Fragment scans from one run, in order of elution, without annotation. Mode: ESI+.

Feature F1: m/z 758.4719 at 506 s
mass | 121.0669 | 128.9494 | 150.1377 | 199.0860 | 215.0924 | 243.1209 | 262.0978 | 281.8858 | 287.1502 | 375.1914 | 417.9023 | 423.1129 | 523.2734 | 685.3756 | 734.0128 | 737.4818 | 754.5216 | 754.5549 | 755.5233 | 755.9214 | 756.5286 | 758.4722
RelativeIntensity | 25 | 37 | 26 | 34 | 57 | 47 | 29 | 29 | 53 | 32 | 32 | 28 | 38 | 38 | 27 | 36 | 38 | 40 | 84 | 37 | 37 | 999

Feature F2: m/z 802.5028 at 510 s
mass | 89.0578 | 117.0927 | 148.0647 | 149.1007 | 174.0498 | 181.0504 | 218.0857 | 257.1266 | 274.1379 | 304.8633 | 332.1796 | 375.1908 | 391.8761 | 470.8492 | 474.8375 | 504.3328 | 567.3153 | 652.4238 | 754.7881 | 798.5475 | 799.5573 | 802.5032
RelativeIntensity | 47 | 47 | 58 | 62 | 58 | 50 | 50 | 80 | 43 | 43 | 45 | 75 | 45 | 45 | 45 | 43 | 45 | 43 | 48 | 113 | 125 | 999

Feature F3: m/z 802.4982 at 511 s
mass | 135.0054 | 177.0795 | 232.0915 | 233.1965 | 306.1306 | 332.1868 | 377.2017 | 463.2594 | 479.2572 | 523.2734 | 538.8864 | 551.3257 | 552.3057 | 669.4219 | 722.3674 | 730.4203 | 777.0729 | 781.5143 | 797.8635 | 798.5439 | 799.5469 | 802.5002
RelativeIntensity | 45 | 40 | 65 | 73 | 48 | 40 | 53 | 80 | 53 | 60 | 57 | 72 | 43 | 50 | 48 | 45 | 40 | 72 | 43 | 157 | 122 | 999

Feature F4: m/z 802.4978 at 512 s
mass | 113.1339 | 115.0354 | 122.0656 | 131.0740 | 133.0859 | 134.0785 | 171.0650 | 179.1163 | 199.0946 | 218.0777 | 501.0627 | 552.3180 | 557.2813 | 579.7888 | 618.1781 | 731.4199 | 734.5527 | 754.3849 | 781.5251 | 798.4769 | 798.5417 | 802.5027
RelativeIntensity | 28 | 27 | 30 | 27 | 35 | 35 | 39 | 28 | 30 | 37 | 33 | 39 | 25 | 27 | 27 | 25 | 33 | 30 | 79 | 54 | 58 | 999

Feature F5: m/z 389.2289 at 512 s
mass | 87.0427 | 115.0360 | 141.0880 | 152.0587 | 188.0663 | 226.8868 | 231.1508 | 251.0799 | 265.0102 | 266.9341 | 306.9113 | 306.9534 | 326.3363 | 348.9721 | 364.0135 | 371.2298 | 385.7407 | 386.7746 | 387.2204 | 387.2522 | 387.7272 | 389.2302
RelativeIntensity | 47 | 47 | 36 | 51 | 47 | 58 | 36 | 36 | 80 | 40 | 40 | 69 | 45 | 40 | 91 | 91 | 51 | 49 | 214 | 51 | 271 | 999

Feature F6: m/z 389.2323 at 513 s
mass | 107.0884 | 127.0376 | 129.0555 | 149.0237 | 153.0232 | 178.1140 | 211.0731 | 223.0948 | 225.0660 | 268.9520 | 275.8908 | 277.2110 | 283.1740 | 296.9630 | 360.2087 | 365.2082 | 371.2343 | 373.2331 | 385.2166 | 387.2233 | 387.7253 | 389.2295
RelativeIntensity | 57 | 57 | 65 | 60 | 62 | 51 | 60 | 87 | 68 | 60 | 54 | 65 | 54 | 57 | 60 | 89 | 160 | 76 | 95 | 498 | 100 | 999

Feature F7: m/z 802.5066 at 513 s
mass | 172.0673 | 177.1088 | 190.9945 | 214.9254 | 215.0963 | 227.1218 | 234.1892 | 278.2225 | 375.2017 | 446.9201 | 471.7848 | 543.7288 | 628.8759 | 669.3948 | 670.3065 | 729.4250 | 746.5203 | 753.4616 | 798.4688 | 798.5441 | 799.5616 | 802.4998
RelativeIntensity | 37 | 36 | 34 | 43 | 39 | 64 | 36 | 39 | 40 | 40 | 34 | 36 | 42 | 43 | 48 | 51 | 39 | 52 | 45 | 133 | 68 | 999

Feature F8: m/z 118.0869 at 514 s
mass | 76.9534 | 94.9424 | 104.0177 | 118.0854
RelativeIntensity | 74 | 118 | 122 | 999

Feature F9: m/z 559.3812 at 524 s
mass | 89.0622 | 133.0859 | 136.0850 | 147.0812 | 165.0936 | 177.1107 | 233.1949 | 234.1943 | 244.0804 | 255.1595 | 265.1581 | 266.1752 | 277.2184 | 278.2128 | 303.2305 | 309.1910 | 315.1734 | 321.2395 | 447.2572 | 447.3002 | 448.2770 | 559.3881
RelativeIntensity | 109 | 947 | 123 | 157 | 135 | 355 | 438 | 142 | 112 | 180 | 168 | 116 | 187 | 131 | 161 | 109 | 116 | 168 | 453 | 109 | 135 | 999

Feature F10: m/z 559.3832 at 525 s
mass | 89.0582 | 90.0638 | 121.0650 | 133.0851 | 147.0823 | 162.9850 | 165.0897 | 177.1111 | 183.0312 | 219.0950 | 221.1361 | 232.0922 | 233.1922 | 234.1949 | 271.1576 | 277.2196 | 278.2199 | 303.2294 | 380.2107 | 446.1326 | 447.2616 | 559.3916
RelativeIntensity | 261 | 172 | 208 | 791 | 310 | 181 | 274 | 517 | 141 | 159 | 137 | 141 | 252 | 283 | 186 | 561 | 186 | 141 | 133 | 164 | 283 | 999

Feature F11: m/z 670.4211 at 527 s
mass | 106.0759 | 127.0365 | 147.0800 | 169.0829 | 185.0732 | 227.1257 | 236.1281 | 243.1205 | 321.2070 | 349.0022 | 435.1782 | 450.2019 | 463.2434 | 525.4916 | 597.3227 | 598.3176 | 625.7776 | 666.4709 | 667.4516 | 667.4854 | 668.4024 | 670.4224
RelativeIntensity | 17 | 22 | 42 | 15 | 19 | 15 | 17 | 42 | 19 | 18 | 16 | 16 | 16 | 15 | 21 | 21 | 18 | 20 | 38 | 42 | 23 | 999

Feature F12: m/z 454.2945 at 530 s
mass | 113.1314 | 121.1062 | 147.0794 | 155.1013 | 165.0922 | 177.1007 | 278.2270 | 286.8708 | 303.1546 | 304.1958 | 304.6956 | 317.9901 | 372.0721 | 387.6737 | 388.9794 | 409.9592 | 413.0126 | 443.7968 | 445.2798 | 451.2270 | 451.2866 | 451.8211
RelativeIntensity | 723 | 355 | 342 | 394 | 408 | 421 | 408 | 408 | 342 | 500 | 408 | 355 | 381 | 434 | 381 | 381 | 368 | 486 | 539 | 552 | 999 | 447

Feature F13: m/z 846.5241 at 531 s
mass | 131.0697 | 171.0665 | 195.0152 | 199.0878 | 273.0862 | 273.9834 | 288.1539 | 301.1690 | 331.1814 | 383.0094 | 463.2503 | 546.3212 | 680.9372 | 682.3435 | 698.2902 | 773.4281 | 803.9438 | 807.9971 | 809.0035 | 825.5546 | 842.5432 | 846.5350
RelativeIntensity | 127 | 151 | 136 | 117 | 132 | 122 | 141 | 122 | 195 | 146 | 180 | 141 | 127 | 122 | 132 | 239 | 127 | 945 | 205 | 224 | 166 | 999

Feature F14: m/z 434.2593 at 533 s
mass | 89.0619 | 121.0606 | 133.0858 | 133.1041 | 137.1312 | 164.0927 | 165.0883 | 219.9361 | 271.1603 | 276.9326 | 317.8802 | 330.9691 | 332.2282 | 363.1838 | 369.1992 | 398.1654 | 402.2307 | 404.0500 | 415.2506 | 423.2533 | 432.2547 | 434.2534
RelativeIntensity | 169 | 84 | 107 | 70 | 73 | 65 | 82 | 65 | 65 | 70 | 73 | 79 | 98 | 68 | 70 | 104 | 76 | 68 | 84 | 76 | 90 | 999

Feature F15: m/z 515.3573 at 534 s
mass | 87.0397 | 89.0611 | 121.0642 | 122.0692 | 133.0627 | 133.0835 | 150.0745 | 151.0603 | 177.1168 | 209.1149 | 221.1365 | 233.1884 | 259.2001 | 277.2179 | 277.8418 | 321.2354 | 403.2327 | 404.2383 | 421.0161 | 452.7761 | 508.8356 | 515.3616
RelativeIntensity | 135 | 590 | 410 | 143 | 127 | 729 | 242 | 119 | 381 | 172 | 364 | 401 | 115 | 463 | 123 | 156 | 471 | 332 | 168 | 143 | 147 | 999

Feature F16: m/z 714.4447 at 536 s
mass | 140.0589 | 156.0683 | 183.1014 | 199.0943 | 215.0846 | 218.0856 | 243.1226 | 271.1464 | 287.1550 | 289.1477 | 347.1729 | 375.1996 | 382.7971 | 391.1982 | 403.1363 | 463.2586 | 487.9507 | 547.8451 | 676.3955 | 710.4944 | 712.4297 | 714.4500
RelativeIntensity | 17 | 22 | 20 | 22 | 25 | 19 | 32 | 20 | 19 | 19 | 24 | 31 | 18 | 20 | 18 | 19 | 18 | 24 | 18 | 25 | 24 | 999

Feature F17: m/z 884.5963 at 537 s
mass | 89.0605 | 133.0843 | 135.0863 | 149.1007 | 163.1119 | 177.1072 | 233.1910 | 234.1926 | 277.2118 | 353.0179 | 371.2299 | 408.8980 | 434.8128 | 441.0585 | 480.2588 | 545.9097 | 701.6422 | 781.1050 | 867.5450 | 868.5887 | 876.0811 | 884.5942
RelativeIntensity | 141 | 93 | 40 | 46 | 48 | 80 | 150 | 48 | 66 | 42 | 44 | 42 | 38 | 38 | 40 | 44 | 59 | 42 | 95 | 82 | 44 | 999

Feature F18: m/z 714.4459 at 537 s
mass | 90.0658 | 104.0522 | 171.0638 | 199.0928 | 215.1203 | 243.1170 | 246.0994 | 260.1231 | 266.8577 | 277.2130 | 287.1503 | 347.1608 | 375.1961 | 479.2347 | 480.2615 | 590.9547 | 641.3423 | 694.4647 | 710.4960 | 711.4025 | 711.9686 | 714.4449
RelativeIntensity | 20 | 17 | 25 | 32 | 16 | 16 | 16 | 24 | 17 | 24 | 22 | 30 | 37 | 17 | 16 | 19 | 48 | 17 | 38 | 20 | 19 | 999

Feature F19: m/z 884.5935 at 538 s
mass | 87.0414 | 121.0647 | 133.0837 | 165.0884 | 177.1318 | 178.1100 | 268.9589 | 277.2192 | 278.2334 | 299.0715 | 321.2403 | 450.2122 | 590.7998 | 613.8515 | 639.6885 | 655.3262 | 758.5920 | 821.4553 | 843.9679 | 867.5929 | 868.5728 | 884.5964
RelativeIntensity | 57 | 55 | 85 | 55 | 67 | 53 | 57 | 122 | 51 | 49 | 63 | 61 | 49 | 53 | 57 | 59 | 61 | 55 | 65 | 85 | 69 | 999

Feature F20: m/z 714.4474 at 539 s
mass | 89.0597 | 127.0365 | 171.0840 | 186.0912 | 215.0875 | 243.1221 | 287.1501 | 288.9143 | 375.1931 | 376.2063 | 391.2081 | 419.2412 | 436.1604 | 479.2415 | 516.7504 | 523.2123 | 563.3655 | 710.4991 | 711.4012 | 711.4960 | 712.4382 | 714.4475
RelativeIntensity | 32 | 21 | 25 | 26 | 35 | 32 | 58 | 42 | 64 | 20 | 28 | 24 | 27 | 28 | 22 | 24 | 28 | 30 | 30 | 21 | 22 | 999

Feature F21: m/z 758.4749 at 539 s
mass | 185.0821 | 214.1230 | 215.0940 | 223.0532 | 243.1213 | 278.2240 | 302.1580 | 304.1411 | 376.1966 | 405.8564 | 419.2367 | 420.2251 | 435.2138 | 460.5588 | 523.2711 | 524.2722 | 590.9087 | 685.3757 | 754.5463 | 754.6111 | 755.3117 | 758.4754
RelativeIntensity | 23 | 25 | 22 | 28 | 47 | 27 | 23 | 25 | 24 | 23 | 34 | 22 | 22 | 39 | 25 | 27 | 23 | 47 | 101 | 26 | 40 | 999

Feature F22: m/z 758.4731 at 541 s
mass | 127.0395 | 177.1095 | 199.0905 | 218.9618 | 232.0938 | 247.1171 | 271.1530 | 287.1461 | 331.1642 | 435.2149 | 475.2601 | 507.2761 | 523.2662 | 524.2825 | 610.0840 | 685.3718 | 698.6038 | 737.4957 | 754.5153 | 755.4793 | 755.5375 | 758.4764
RelativeIntensity | 21 | 25 | 29 | 19 | 24 | 20 | 20 | 29 | 29 | 24 | 30 | 40 | 29 | 19 | 27 | 33 | 24 | 22 | 51 | 24 | 57 | 999

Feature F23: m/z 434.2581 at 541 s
mass | 127.0411 | 133.0886 | 177.1122 | 196.8999 | 208.9381 | 231.9166 | 243.1258 | 288.8983 | 290.9202 | 305.1591 | 314.0110 | 321.6845 | 325.9007 | 346.1763 | 365.8564 | 367.7051 | 409.7248 | 415.2394 | 423.7695 | 431.2629 | 432.2734 | 434.2589
RelativeIntensity | 115 | 107 | 99 | 87 | 119 | 119 | 111 | 95 | 91 | 95 | 115 | 107 | 83 | 87 | 87 | 95 | 123 | 159 | 147 | 151 | 147 | 999

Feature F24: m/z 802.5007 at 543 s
mass | 123.1225 | 141.0555 | 155.0756 | 183.0947 | 303.1453 | 315.1897 | 327.2056 | 407.2107 | 463.2481 | 517.3626 | 523.2740 | 551.3386 | 568.3050 | 605.1771 | 669.4228 | 696.8552 | 781.5209 | 798.5108 | 798.5731 | 799.5525 | 800.3344 | 802.4956
RelativeIntensity | 37 | 29 | 53 | 30 | 41 | 40 | 30 | 32 | 41 | 29 | 34 | 40 | 32 | 30 | 41 | 34 | 36 | 95 | 80 | 42 | 36 | 999

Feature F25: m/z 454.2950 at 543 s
mass | 80.9487 | 122.0652 | 133.0864 | 155.0999 | 177.1145 | 184.0038 | 216.0997 | 219.1755 | 233.0747 | 243.0173 | 243.1153 | 276.1575 | 277.2117 | 320.1853 | 349.1867 | 389.2122 | 433.2647 | 435.2057 | 439.2419 | 443.2963 | 445.2801 | 451.3124
RelativeIntensity | 483 | 370 | 999 | 403 | 870 | 403 | 596 | 419 | 419 | 564 | 419 | 387 | 774 | 370 | 467 | 951 | 387 | 370 | 370 | 483 | 725 | 467

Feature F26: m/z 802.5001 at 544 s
mass | 87.0433 | 133.0857 | 133.1067 | 221.1370 | 239.0817 | 246.1082 | 259.1204 | 271.1302 | 271.1645 | 272.1572 | 283.0065 | 315.1791 | 567.2960 | 668.3108 | 689.7401 | 729.4011 | 735.4934 | 798.3670 | 798.5539 | 799.5869 | 800.5364 | 802.5054
RelativeIntensity | 25 | 25 | 24 | 25 | 30 | 34 | 27 | 31 | 27 | 62 | 30 | 33 | 37 | 34 | 25 | 63 | 25 | 42 | 115 | 26 | 40 | 999

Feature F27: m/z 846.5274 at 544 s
mass | 89.0618 | 141.0534 | 176.1082 | 199.0924 | 250.9157 | 256.9663 | 355.9572 | 362.9386 | 477.3827 | 507.2789 | 514.4690 | 551.8103 | 641.7993 | 724.4924 | 745.3615 | 757.8386 | 773.4396 | 787.4362 | 807.9866 | 842.5642 | 843.5928 | 846.5289
RelativeIntensity | 66 | 108 | 98 | 113 | 93 | 96 | 79 | 76 | 79 | 74 | 69 | 69 | 64 | 71 | 91 | 64 | 69 | 96 | 175 | 244 | 162 | 999

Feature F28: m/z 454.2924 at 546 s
mass | 113.1308 | 122.0618 | 131.0537 | 207.0184 | 232.1249 | 255.1511 | 260.1609 | 277.2155 | 287.1496 | 305.1984 | 330.9663 | 351.6801 | 359.9242 | 361.2406 | 387.2313 | 389.2177 | 391.1565 | 409.2368 | 445.2914 | 451.2857 | 451.3386 | 454.2900
RelativeIntensity | 576 | 519 | 480 | 442 | 941 | 519 | 634 | 807 | 500 | 461 | 461 | 461 | 519 | 442 | 480 | 730 | 653 | 480 | 999 | 768 | 615 | 442

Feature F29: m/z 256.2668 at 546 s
mass | 100.0748 | 121.0203 | 131.9742 | 140.0682 | 149.0120 | 161.0612 | 167.0208 | 175.1079 | 189.0026 | 203.9380 | 211.0314 | 211.1669 | 219.9902 | 228.1209 | 239.1211 | 251.0819
RelativeIntensity | 774 | 550 | 524 | 450 | 550 | 999 | 799 | 500 | 799 | 550 | 524 | 325 | 524 | 774 | 475 | 724

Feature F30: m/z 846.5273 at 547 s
mass | 185.9459 | 232.0949 | 258.0101 | 335.7926 | 456.8862 | 479.2556 | 508.2723 | 629.0853 | 639.3461 | 779.5635 | 807.9920 | 809.7217 | 825.5604 | 825.6357 | 826.5575 | 827.7854 | 841.5765 | 842.5115 | 842.5896 | 843.5987 | 844.5699 | 846.5266
RelativeIntensity | 52 | 52 | 60 | 50 | 57 | 60 | 52 | 48 | 41 | 41 | 112 | 50 | 43 | 55 | 60 | 43 | 57 | 48 | 195 | 83 | 57 | 999

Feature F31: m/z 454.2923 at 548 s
mass | 80.0531 | 121.0613 | 133.0874 | 175.0965 | 177.1134 | 187.0248 | 188.1009 | 209.1398 | 232.1297 | 233.1904 | 268.9149 | 278.2197 | 282.1804 | 308.9869 | 315.0421 | 389.2195 | 389.7151 | 398.2242 | 445.2760 | 451.2827 | 452.3046 | 454.2887
RelativeIntensity | 250 | 389 | 740 | 278 | 657 | 407 | 287 | 342 | 666 | 268 | 268 | 389 | 314 | 333 | 287 | 379 | 999 | 296 | 518 | 629 | 379 | 509

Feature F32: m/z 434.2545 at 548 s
mass | 89.0621 | 102.0623 | 135.0866 | 138.9043 | 155.0962 | 222.9434 | 233.1907 | 239.1543 | 247.9561 | 270.1463 | 336.0621 | 371.0116 | 379.0331 | 407.1957 | 409.2128 | 415.2466 | 431.2506 | 431.7464 | 432.2453 | 432.2895 | 432.7481 | 434.2524
RelativeIntensity | 122 | 87 | 95 | 95 | 103 | 103 | 154 | 95 | 111 | 118 | 107 | 103 | 107 | 91 | 122 | 320 | 122 | 280 | 115 | 182 | 95 | 999

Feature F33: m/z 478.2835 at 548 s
mass | 89.0584 | 90.9747 | 124.0846 | 144.0760 | 148.9008 | 166.0922 | 177.1223 | 178.1114 | 217.0428 | 223.0679 | 225.1279 | 234.1917 | 248.1463 | 277.2172 | 320.0054 | 348.2191 | 359.0282 | 411.2243 | 467.2947 | 467.8021 | 468.2662 | 478.2776
RelativeIntensity | 333 | 107 | 166 | 159 | 96 | 89 | 137 | 170 | 89 | 89 | 89 | 100 | 137 | 133 | 96 | 166 | 118 | 303 | 196 | 144 | 96 | 999

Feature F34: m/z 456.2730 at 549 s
mass | 89.0617 | 113.1211 | 133.0838 | 144.0736 | 188.1024 | 210.1203 | 214.9565 | 221.1417 | 254.1434 | 298.1711 | 304.1880 | 321.2464 | 361.3954 | 371.0930 | 386.0234 | 388.7054 | 405.2687 | 444.1143 | 453.7640 | 453.8043 | 454.7646 | 456.2710
RelativeIntensity | 203 | 86 | 307 | 111 | 207 | 89 | 175 | 132 | 153 | 96 | 132 | 89 | 89 | 107 | 107 | 125 | 118 | 107 | 250 | 136 | 103 | 999

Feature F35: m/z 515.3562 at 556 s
mass | 121.0647 | 133.0794 | 147.0772 | 166.9468 | 177.1037 | 177.1300 | 209.1225 | 221.1422 | 233.1909 | 257.9693 | 265.1635 | 269.1424 | 304.9790 | 322.2458 | 403.2339 | 404.2315 | 421.2344 | 425.1588 | 435.2355 | 512.2959 | 513.3455 | 515.3622
RelativeIntensity | 174 | 189 | 137 | 137 | 203 | 146 | 146 | 137 | 344 | 137 | 170 | 179 | 137 | 165 | 264 | 132 | 198 | 132 | 174 | 137 | 189 | 999

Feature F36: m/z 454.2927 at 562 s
mass | 128.0411 | 133.0792 | 149.0991 | 151.1327 | 158.9649 | 165.0885 | 177.1071 | 181.0320 | 217.1181 | 233.1872 | 260.1742 | 260.9502 | 270.9599 | 271.1522 | 277.2254 | 304.1872 | 315.1955 | 386.7378 | 389.2246 | 435.6681 | 451.2894 | 452.3077
RelativeIntensity | 247 | 322 | 215 | 301 | 215 | 269 | 290 | 247 | 301 | 430 | 215 | 333 | 247 | 290 | 215 | 269 | 236 | 215 | 430 | 215 | 999 | 516

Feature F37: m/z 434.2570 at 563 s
mass | 107.0697 | 124.0794 | 139.0813 | 147.0762 | 169.0789 | 175.0416 | 209.0506 | 233.0600 | 237.9116 | 243.1491 | 263.0510 | 278.0982 | 309.1904 | 317.9020 | 345.6994 | 363.1746 | 367.2145 | 415.2762 | 416.2458 | 423.7629 | 431.7468 | 434.2543
RelativeIntensity | 95 | 148 | 67 | 95 | 113 | 88 | 102 | 81 | 77 | 88 | 81 | 84 | 98 | 95 | 113 | 98 | 102 | 102 | 84 | 113 | 84 | 999

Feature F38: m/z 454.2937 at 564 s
mass | 89.0609 | 121.0619 | 131.0956 | 133.0836 | 163.0860 | 166.0669 | 177.1120 | 210.1116 | 210.9408 | 243.1181 | 254.1416 | 277.2086 | 279.2144 | 357.2268 | 384.2821 | 389.1998 | 390.2232 | 434.7515 | 437.2328 | 445.2787 | 445.7926 | 451.2920
RelativeIntensity | 723 | 394 | 381 | 802 | 473 | 355 | 447 | 762 | 381 | 368 | 539 | 473 | 381 | 381 | 486 | 579 | 460 | 408 | 473 | 999 | 697 | 999

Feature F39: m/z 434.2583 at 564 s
mass | 93.0704 | 133.0877 | 155.0951 | 165.0899 | 183.1196 | 196.9441 | 227.9541 | 232.1319 | 233.0698 | 264.8742 | 269.0854 | 288.1465 | 298.9769 | 303.8633 | 337.4147 | 340.2021 | 371.8221 | 398.2002 | 410.2119 | 415.2550 | 416.2514 | 431.2559
RelativeIntensity | 473 | 999 | 543 | 508 | 456 | 561 | 438 | 543 | 438 | 508 | 543 | 403 | 438 | 421 | 526 | 438 | 456 | 543 | 508 | 824 | 508 | 456

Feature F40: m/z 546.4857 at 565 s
mass | 163.1463 | 187.9508 | 191.1724 | 231.2144 | 288.8689 | 289.0217 | 297.1731 | 300.7821 | 360.2213 | 459.1181 | 480.7627 | 486.2656 | 486.9223 | 520.7936 | 526.5009 | 528.4825 | 531.3354 | 532.3225 | 542.8842 | 544.3278 | 544.8105 | 546.4871
RelativeIntensity | 82 | 64 | 70 | 82 | 67 | 108 | 82 | 67 | 73 | 85 | 67 | 111 | 79 | 94 | 67 | 176 | 67 | 70 | 179 | 211 | 129 | 999

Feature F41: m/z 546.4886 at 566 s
mass | 133.0822 | 135.0796 | 137.1081 | 169.0049 | 181.9283 | 243.1577 | 294.8650 | 295.9579 | 337.1800 | 339.9039 | 351.0017 | 404.2375 | 442.7554 | 465.1591 | 471.9659 | 480.8972 | 527.0063 | 528.4723 | 530.3676 | 544.3214 | 544.8242 | 546.4863
RelativeIntensity | 68 | 49 | 83 | 49 | 47 | 68 | 57 | 51 | 47 | 55 | 51 | 55 | 57 | 62 | 62 | 53 | 94 | 60 | 66 | 132 | 170 | 999

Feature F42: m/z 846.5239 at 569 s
mass | 134.0841 | 180.9760 | 218.0729 | 245.1090 | 247.0014 | 266.9916 | 276.2024 | 319.2224 | 332.1703 | 333.0588 | 359.9422 | 370.9816 | 391.1927 | 423.0624 | 504.8820 | 610.7987 | 709.9630 | 713.4488 | 808.0118 | 842.5790 | 843.5859 | 846.5301
RelativeIntensity | 50 | 54 | 45 | 50 | 62 | 59 | 41 | 47 | 43 | 43 | 64 | 45 | 47 | 52 | 43 | 48 | 47 | 57 | 133 | 102 | 124 | 999

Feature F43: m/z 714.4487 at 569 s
mass | 155.0335 | 155.0715 | 171.0611 | 177.1134 | 186.0841 | 199.0919 | 200.0725 | 221.1384 | 233.1865 | 243.1248 | 262.0807 | 288.1579 | 305.8434 | 479.2383 | 507.2865 | 528.8892 | 581.3665 | 641.3447 | 667.8174 | 710.4911 | 711.5032 | 714.4463
RelativeIntensity | 14 | 14 | 17 | 18 | 22 | 31 | 15 | 18 | 27 | 40 | 15 | 16 | 17 | 16 | 27 | 14 | 17 | 22 | 15 | 20 | 48 | 999

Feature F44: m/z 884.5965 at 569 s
mass | 87.0472 | 89.0617 | 121.0634 | 133.0906 | 147.0844 | 165.0903 | 177.1256 | 233.1904 | 275.2019 | 277.2104 | 382.8889 | 435.3293 | 445.8523 | 463.2572 | 544.8134 | 547.3193 | 676.9077 | 713.4756 | 815.2990 | 867.5748 | 868.5637 | 884.5908
RelativeIntensity | 83 | 99 | 150 | 157 | 128 | 122 | 77 | 295 | 74 | 150 | 77 | 112 | 166 | 80 | 77 | 96 | 96 | 115 | 86 | 170 | 83 | 999

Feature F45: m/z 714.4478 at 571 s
mass | 77.0359 | 89.0588 | 155.0702 | 171.0686 | 177.1170 | 232.0848 | 234.1965 | 243.1235 | 285.1831 | 287.1455 | 303.1387 | 317.1846 | 331.1679 | 463.2468 | 479.2262 | 511.9056 | 529.7817 | 641.3540 | 710.4866 | 711.4943 | 712.4952 | 714.4463
RelativeIntensity | 17 | 17 | 34 | 39 | 17 | 19 | 35 | 37 | 17 | 37 | 19 | 20 | 18 | 39 | 19 | 18 | 17 | 27 | 50 | 24 | 29 | 999

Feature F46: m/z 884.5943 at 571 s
mass | 89.0582 | 133.0862 | 134.0858 | 135.0849 | 136.0852 | 150.0730 | 165.0959 | 178.1373 | 195.1212 | 233.1967 | 277.2118 | 278.2242 | 289.1295 | 330.9526 | 397.2430 | 551.3067 | 576.7575 | 644.8956 | 662.9368 | 867.5770 | 868.5757 | 884.5938
RelativeIntensity | 63 | 371 | 80 | 61 | 63 | 92 | 108 | 63 | 68 | 101 | 167 | 120 | 68 | 71 | 73 | 68 | 66 | 63 | 71 | 245 | 113 | 999

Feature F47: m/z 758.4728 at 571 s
mass | 96.9211 | 123.0809 | 148.0835 | 155.0557 | 156.0726 | 171.0662 | 175.0849 | 182.1594 | 232.0917 | 233.2090 | 243.1237 | 276.1181 | 277.2001 | 331.1765 | 359.2115 | 360.8094 | 407.8942 | 435.2211 | 636.6790 | 754.5096 | 755.5227 | 758.4769
RelativeIntensity | 20 | 18 | 18 | 28 | 18 | 20 | 19 | 22 | 28 | 18 | 20 | 21 | 23 | 35 | 19 | 25 | 19 | 32 | 20 | 108 | 38 | 999

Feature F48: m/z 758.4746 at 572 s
mass | 155.0704 | 172.0587 | 227.1206 | 232.1051 | 243.1211 | 246.1097 | 259.1125 | 262.1054 | 265.1747 | 271.1554 | 282.1036 | 331.1641 | 437.2438 | 479.2458 | 523.2885 | 524.2842 | 685.3740 | 699.0280 | 700.3912 | 754.5367 | 755.5167 | 758.4730
RelativeIntensity | 30 | 27 | 35 | 27 | 34 | 27 | 35 | 23 | 24 | 28 | 28 | 28 | 38 | 80 | 33 | 28 | 29 | 24 | 25 | 49 | 62 | 999

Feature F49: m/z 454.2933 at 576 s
mass | 121.0668 | 124.0855 | 133.0879 | 146.0968 | 174.0722 | 180.0847 | 181.0385 | 188.1034 | 233.1886 | 264.9386 | 283.2060 | 297.9345 | 389.2107 | 390.2223 | 391.0302 | 396.9262 | 410.1763 | 431.2431 | 445.2752 | 451.2048 | 451.2840 | 452.3891
RelativeIntensity | 341 | 209 | 318 | 217 | 201 | 201 | 217 | 294 | 310 | 256 | 232 | 209 | 999 | 434 | 271 | 263 | 225 | 271 | 441 | 333 | 782 | 209

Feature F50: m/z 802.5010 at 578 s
mass | 147.0789 | 183.0972 | 188.0572 | 215.0955 | 243.1199 | 268.1821 | 268.9771 | 273.1245 | 278.2254 | 287.1442 | 302.9638 | 375.1987 | 479.2490 | 567.3105 | 641.3112 | 669.4494 | 739.8152 | 778.7313 | 781.5042 | 798.5414 | 799.5532 | 802.5047
RelativeIntensity | 42 | 52 | 39 | 39 | 37 | 40 | 43 | 35 | 64 | 74 | 40 | 72 | 55 | 37 | 59 | 47 | 39 | 43 | 56 | 259 | 115 | 999

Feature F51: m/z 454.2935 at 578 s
mass | 122.0667 | 133.0878 | 177.1151 | 208.1421 | 210.1172 | 214.0247 | 232.1310 | 243.0928 | 246.0007 | 254.1480 | 260.1704 | 293.1348 | 389.7174 | 393.2104 | 435.3693 | 442.7589 | 442.8115 | 445.2792 | 445.7805 | 446.2809 | 451.2921 | 452.2960
RelativeIntensity | 287 | 488 | 511 | 263 | 743 | 279 | 209 | 263 | 225 | 325 | 240 | 209 | 256 | 225 | 256 | 225 | 248 | 658 | 519 | 333 | 999 | 318

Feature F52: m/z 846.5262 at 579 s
mass | 121.0746 | 130.0770 | 215.0856 | 233.1951 | 254.9921 | 271.1522 | 272.0754 | 287.1399 | 315.9185 | 391.2024 | 521.8843 | 541.1340 | 779.3648 | 803.5202 | 807.9734 | 808.0055 | 825.5631 | 842.5607 | 842.6231 | 843.5220 | 843.5606 | 846.5299
RelativeIntensity | 46 | 46 | 82 | 55 | 51 | 47 | 53 | 49 | 46 | 69 | 53 | 44 | 44 | 53 | 56 | 56 | 42 | 224 | 47 | 56 | 77 | 999

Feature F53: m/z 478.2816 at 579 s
mass | 89.0615 | 107.0647 | 144.0822 | 172.9035 | 188.1097 | 194.1252 | 210.1220 | 232.1218 | 248.1319 | 260.1613 | 277.1577 | 282.9232 | 307.0989 | 326.7126 | 364.2255 | 411.2324 | 411.2676 | 428.2370 | 475.7477 | 475.8014 | 476.3014 | 478.2806
RelativeIntensity | 386 | 136 | 193 | 171 | 228 | 127 | 162 | 131 | 184 | 127 | 123 | 145 | 180 | 153 | 158 | 311 | 166 | 153 | 127 | 350 | 184 | 999

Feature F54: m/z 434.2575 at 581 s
mass | 80.0538 | 82.9413 | 87.0407 | 89.0571 | 121.0676 | 225.1040 | 232.9959 | 243.1386 | 249.0484 | 252.9622 | 265.1615 | 309.2003 | 354.9669 | 356.8652 | 368.2126 | 397.1720 | 415.2417 | 419.2255 | 431.7431 | 432.2558 | 432.7440 | 434.2557
RelativeIntensity | 141 | 121 | 107 | 175 | 150 | 145 | 107 | 155 | 145 | 102 | 175 | 131 | 131 | 155 | 175 | 189 | 271 | 116 | 257 | 112 | 184 | 999

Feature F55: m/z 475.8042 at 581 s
mass | 123.1246 | 133.0823 | 135.0838 | 165.0902 | 204.1065 | 209.1175 | 277.2166 | 307.1127 | 320.1800 | 321.2465 | 356.1489 | 366.8327 | 408.7443 | 411.7224 | 420.7397 | 459.2802 | 459.3114 | 467.2950 | 467.7928 | 467.9618 | 472.7568 | 475.7982
RelativeIntensity | 360 | 659 | 319 | 999 | 350 | 556 | 628 | 371 | 474 | 484 | 288 | 299 | 793 | 536 | 340 | 566 | 319 | 577 | 350 | 443 | 381 | 288

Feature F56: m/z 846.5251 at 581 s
mass | 89.0603 | 91.0540 | 155.0632 | 182.9763 | 214.1164 | 233.1888 | 243.1143 | 269.1905 | 375.1952 | 377.8748 | 418.9359 | 441.0266 | 457.7788 | 507.2832 | 551.2906 | 593.3053 | 595.2906 | 678.0291 | 807.9947 | 842.5809 | 844.1594 | 846.5280
RelativeIntensity | 57 | 60 | 43 | 57 | 41 | 43 | 67 | 47 | 71 | 45 | 69 | 45 | 43 | 116 | 41 | 47 | 54 | 45 | 121 | 107 | 41 | 999

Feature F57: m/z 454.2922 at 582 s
mass | 87.0456 | 113.1323 | 121.0728 | 133.0877 | 146.0870 | 151.0412 | 165.0902 | 166.0925 | 180.9543 | 233.1915 | 245.0453 | 260.1733 | 277.2452 | 279.9059 | 283.1223 | 311.7185 | 383.9769 | 389.2189 | 437.1882 | 446.2768 | 451.2971 | 452.2873
RelativeIntensity | 270 | 458 | 343 | 687 | 302 | 260 | 281 | 541 | 260 | 395 | 260 | 416 | 385 | 250 | 260 | 437 | 343 | 999 | 291 | 270 | 801 | 427

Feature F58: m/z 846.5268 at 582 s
mass | 121.0647 | 188.0661 | 246.9117 | 248.9268 | 331.1791 | 348.1762 | 484.9620 | 501.8130 | 543.9488 | 546.5244 | 567.3166 | 583.1065 | 611.3278 | 612.3168 | 713.4371 | 747.2737 | 758.1293 | 769.9142 | 807.9975 | 842.5731 | 843.5810 | 846.5311
RelativeIntensity | 55 | 41 | 57 | 59 | 61 | 43 | 55 | 50 | 46 | 63 | 54 | 43 | 70 | 48 | 54 | 52 | 46 | 48 | 243 | 130 | 57 | 999

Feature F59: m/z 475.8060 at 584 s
mass | 89.0627 | 121.0622 | 136.9215 | 150.1306 | 155.0970 | 165.0908 | 166.0932 | 177.1174 | 210.1156 | 219.1362 | 235.1990 | 236.9020 | 237.0677 | 270.1493 | 276.1427 | 277.3400 | 320.1971 | 409.7473 | 412.2260 | 459.2847 | 464.8126 | 467.2948
RelativeIntensity | 282 | 273 | 333 | 256 | 273 | 666 | 230 | 341 | 273 | 282 | 239 | 307 | 324 | 282 | 273 | 316 | 316 | 239 | 487 | 802 | 999 | 299

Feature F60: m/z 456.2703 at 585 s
mass | 90.9776 | 121.0631 | 121.0820 | 131.0866 | 133.0847 | 155.1013 | 174.0732 | 183.0926 | 188.1127 | 232.1197 | 277.1984 | 349.7991 | 381.1139 | 383.9195 | 384.9702 | 389.2075 | 390.2359 | 431.2553 | 445.7913 | 453.2693 | 453.7908 | 456.2693
RelativeIntensity | 93 | 161 | 93 | 105 | 101 | 129 | 97 | 105 | 97 | 133 | 101 | 133 | 105 | 101 | 101 | 302 | 145 | 109 | 97 | 97 | 238 | 999

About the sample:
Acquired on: maXis 4G
Run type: blank
Data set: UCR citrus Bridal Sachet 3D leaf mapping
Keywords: citrus, orange, HLB, greening, leaf
MassIVE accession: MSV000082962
